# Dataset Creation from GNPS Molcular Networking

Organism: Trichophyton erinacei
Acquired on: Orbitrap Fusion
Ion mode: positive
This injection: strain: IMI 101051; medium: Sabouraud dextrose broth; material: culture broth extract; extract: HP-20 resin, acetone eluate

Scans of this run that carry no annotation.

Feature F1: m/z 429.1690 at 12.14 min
191.1301(399)  267.1020(485)  341.0580(576)  342.0771(307)  383.1681(300)  401.1720(814)  402.0970(347)  410.1670(543)  411.1991(999)  412.1530(661)

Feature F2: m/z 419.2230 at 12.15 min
148.0741(672)  192.1061(342)  209.1781(221)  211.1571(999)  237.1290(211)  374.1710(293)  376.1660(212)  391.2261(190)  401.2270(581)  402.2190(391)

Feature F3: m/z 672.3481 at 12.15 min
431.2121(94)  488.2021(75)  502.2440(110)  559.2990(249)  601.3331(173)  627.3461(102)  644.3181(567)  645.3140(102)  654.2980(999)  655.3080(205)

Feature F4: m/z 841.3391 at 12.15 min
696.4651(268)  726.2300(267)  744.3221(307)  766.3000(270)  805.2581(381)  813.3691(999)  814.3210(534)  822.3521(825)  823.3100(899)  824.3860(488)

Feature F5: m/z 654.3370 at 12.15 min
377.2251(503)  449.2281(830)  467.3891(386)  506.1740(955)  524.4360(363)  541.2770(391)  580.3381(286)  626.3320(411)  636.2521(999)  637.2761(881)

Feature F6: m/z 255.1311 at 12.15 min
156.1091(58)  157.1131(101)  158.0611(999)  159.1131(124)  210.1140(544)  211.1630(84)  227.1381(33)  236.1011(35)  237.1471(29)  238.1111(56)

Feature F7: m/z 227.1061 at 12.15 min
170.2191(36)  198.1221(22)  209.0521(999)  209.9831(138)

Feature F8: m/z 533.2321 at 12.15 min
419.2281(661)  463.2001(194)  487.2341(170)  497.1171(161)  504.2731(540)  505.2211(745)  506.2241(274)  514.2240(453)  515.2330(999)  516.1440(636)

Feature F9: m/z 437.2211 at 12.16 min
267.1691(129)  378.9741(35)  380.2160(999)  381.1091(55)  392.1151(58)  408.1880(87)  409.1481(179)  410.2480(39)  419.2141(86)  420.1530(70)

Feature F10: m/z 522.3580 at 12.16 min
351.1360(179)  408.1160(401)  409.0621(330)  410.1380(187)  486.9181(999)  487.7821(182)  493.6551(270)  504.1991(244)  505.1471(331)  508.3470(576)

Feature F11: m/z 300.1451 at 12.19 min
186.0520(351)  226.0780(369)  241.1120(424)  244.0631(429)  253.0640(350)  271.1331(692)  272.1831(843)  281.1740(614)  282.1861(999)  283.1400(675)

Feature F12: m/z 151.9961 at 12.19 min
55.9780(152)  87.9640(122)  88.9781(55)  106.0291(999)  119.0341(53)  134.0290(571)  135.0211(639)  139.9420(23)
